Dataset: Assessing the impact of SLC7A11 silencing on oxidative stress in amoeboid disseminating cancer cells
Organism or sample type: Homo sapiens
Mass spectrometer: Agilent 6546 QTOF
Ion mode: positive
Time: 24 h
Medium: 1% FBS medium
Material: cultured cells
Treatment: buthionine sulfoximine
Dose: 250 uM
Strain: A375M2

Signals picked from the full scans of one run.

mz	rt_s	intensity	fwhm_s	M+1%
255.121	1017	7.8e4	6	15
237.111	1017	5.8e4	6	16
209.116	1017	5.1e4	6	15
367.207	1018	5.3e4	10	26
369.186	1023	3.2e4	6	19
374.324	1025	5.0e4	5	26
453.186	1025	3.4e4	6	26
340.356	1026	3.2e4	5	29
451.162	1027	3.0e4	6	28
365.312	1029	3.0e4	5	28
304.299	1032	7.2e6	5	23
212.236	1032	4.0e5	5	15
242.283	1033	9.1e4	7	20
258.278	1035	3.2e4	5	18
569.361	1036	1.0e5	53	35
412.319	1039	5.1e4	5	32
437.192	1041	2.0e6	6	28
453.165	1041	1.1e6	6	30
415.210	1041	8.9e5	6	26
119.085	1041	1.5e5	6	11
867.367	1041	1.5e5	4	53
460.267	1041	1.1e5	7	32
432.236	1041	1.1e5	6	28
851.393	1041	1.0e5	5	56
474.257	1041	7.8e4	7	30
281.137	1041	7.8e4	6	15
135.080	1041	5.7e4	6	8
967.589	1041	4.0e4	7	59
846.438	1041	3.7e4	5	55
107.085	1041	2.8e4	6	9
342.371	1042	3.2e4	5	29
340.356	1049	3.3e4	5	28
323.145	1052	1.4e5	7	21
241.142	1053	2.7e4	6	13
321.129	1057	2.9e4	6	19
285.093	1063	4.8e4	5	19
437.191	1064	4.3e4	6	30
257.113	1065	1.1e5	6	19
235.132	1065	9.0e4	7	18
377.165	1065	4.7e4	5	24
399.146	1065	3.9e4	6	27
426.356	1067	2.8e4	5	35
298.345	1068	1.1e5	6	21
310.200	1072	4.0e4	6	19
315.155	1072	3.8e4	6	19
539.207	1072	3.3e4	5	31
265.178	1072	2.8e4	6	18
310.234	1073	6.6e4	6	19
288.252	1073	4.5e4	6	23
437.191	1083	3.5e4	5	30
919.474	1088	5.4e4	5	48
453.207	1091	6.6e4	14	22
435.197	1092	1.1e5	5	26
413.215	1092	5.7e4	5	25
448.252	1092	2.9e4	13	27
303.155	1095	2.7e4	7	23
332.330	1099	2.5e6	5	30
240.267	1099	1.3e5	5	20
402.356	1100	5.4e5	5	26
147.080	1100	1.1e5	6	10
283.262	1100	7.5e4	5	23
339.110	1100	7.4e4	6	23
119.085	1100	2.9e4	6	13
823.310	1101	4.8e4	6	45
451.192	1102	2.8e4	9	28
205.157	1105	3.6e4	8	17
312.361	1110	3.1e4	6	28
372.364	1111	2.6e4	47	32
428.372	1113	3.3e5	5	28
309.278	1113	4.0e4	5	21
284.330	1114	8.0e4	6	22
326.377	1120	4.0e6	4	25
186.221	1120	5.9e4	4	12
298.345	1124	4.3e4	8	24
209.152	1126	4.0e4	7	14
702.404	1128	2.7e4	33	73
416.371	1129	5.0e4	4	28
549.235	1129	3.5e4	5	36
527.253	1129	3.0e4	5	29
440.407	1130	3.1e4	5	29
724.417	1131	2.9e4	33	-
383.123	1134	3.7e4	5	31
773.399	1134	3.5e4	6	52
222.148	1134	3.1e4	6	15
343.131	1134	3.1e4	5	27
105.033	1135	9.7e4	6	8
755.388	1135	2.8e4	6	52
365.113	1136	2.5e5	5	28
221.095	1136	9.0e4	5	21
367.128	1137	3.6e4	5	24
324.361	1138	5.0e4	10	22
413.192	1138	4.7e4	5	24
121.028	1139	2.8e4	39	-
147.080	1140	1.1e5	5	13
149.030	1140	2.8e4	52	-
804.543	1141	1.0e5	35	-
371.115	1141	6.3e4	5	27
119.085	1141	3.1e4	5	-
347.181	1142	4.4e4	6	19
325.199	1142	4.3e4	6	18
413.264	1143	7.9e5	41	27
279.157	1143	5.1e4	42	-
429.238	1143	3.2e4	46	-
149.022	1144	3.2e5	48	11
391.282	1144	2.1e5	45	28
803.539	1144	2.0e5	32	-
167.033	1144	4.2e4	42	11
509.233	1144	2.7e4	6	26
360.361	1145	1.6e5	5	34
805.546	1146	3.2e4	33	-
540.423	1148	4.2e4	5	33
943.662	1148	3.3e4	45	-
556.453	1149	2.6e4	7	51
430.387	1150	5.3e5	5	31
311.293	1150	6.5e4	5	26
387.270	1150	4.7e4	7	25
382.314	1150	3.0e4	7	25
343.244	1152	4.2e4	6	23
321.262	1152	3.2e4	6	20
299.218	1152	2.7e4	6	17
312.361	1158	6.0e4	7	25
358.978	1159	1.9e5	7	16
655.027	1159	3.8e4	5	27
116.052	1159	3.5e4	7	-
362.972	1159	2.6e4	7	-
345.165	1162	9.1e4	5	22
351.134	1165	2.4e5	5	29
209.095	1165	1.9e5	5	20
289.152	1165	6.1e4	6	17
329.152	1165	5.2e4	5	30
741.409	1165	3.6e4	6	49
267.170	1165	2.8e4	6	13
131.048	1165	2.7e4	5	-
444.402	1165	2.6e4	5	35
219.173	1169	2.7e4	7	22
564.335	1172	3.1e4	13	31
235.168	1173	1.0e5	6	19
388.382	1173	3.4e4	26	-
359.198	1173	3.3e4	6	26
569.290	1173	3.1e4	11	32
584.484	1175	3.1e4	6	41
249.183	1176	5.2e4	5	21
386.379	1177	5.6e5	24	28
352.244	1177	7.2e4	6	25
330.262	1177	4.3e4	6	21
270.241	1177	3.2e4	6	21
465.243	1179	2.8e4	5	-
556.272	1180	4.3e4	5	34
561.228	1181	9.7e4	5	36
315.135	1181	4.4e4	7	22
235.132	1181	2.8e4	10	16
221.116	1182	8.2e5	6	13
294.205	1182	2.9e5	6	21
299.160	1182	2.8e5	6	20
161.095	1182	2.1e5	6	13
203.105	1182	1.4e5	6	15
277.178	1182	1.3e5	6	20
179.106	1182	6.0e4	6	12
587.482	1182	4.5e4	7	45
175.111	1182	3.5e4	6	-
483.413	1183	4.1e4	5	34
340.392	1185	3.8e4	6	25
381.144	1187	3.3e4	7	-
365.113	1187	3.2e4	5	35
521.204	1188	6.2e4	6	35
553.436	1189	4.7e4	7	-
365.134	1190	6.7e4	11	-
568.455	1191	6.7e4	4	41
421.218	1192	7.4e5	4	23
416.262	1192	1.2e5	6	27
399.236	1192	9.9e4	6	29
489.207	1194	8.6e5	5	27
484.252	1194	3.3e5	5	29
395.204	1194	1.1e5	5	28
225.111	1194	5.2e4	5	-
467.225	1194	3.9e4	5	34
505.181	1194	2.6e4	5	28
293.173	1196	8.7e4	5	-
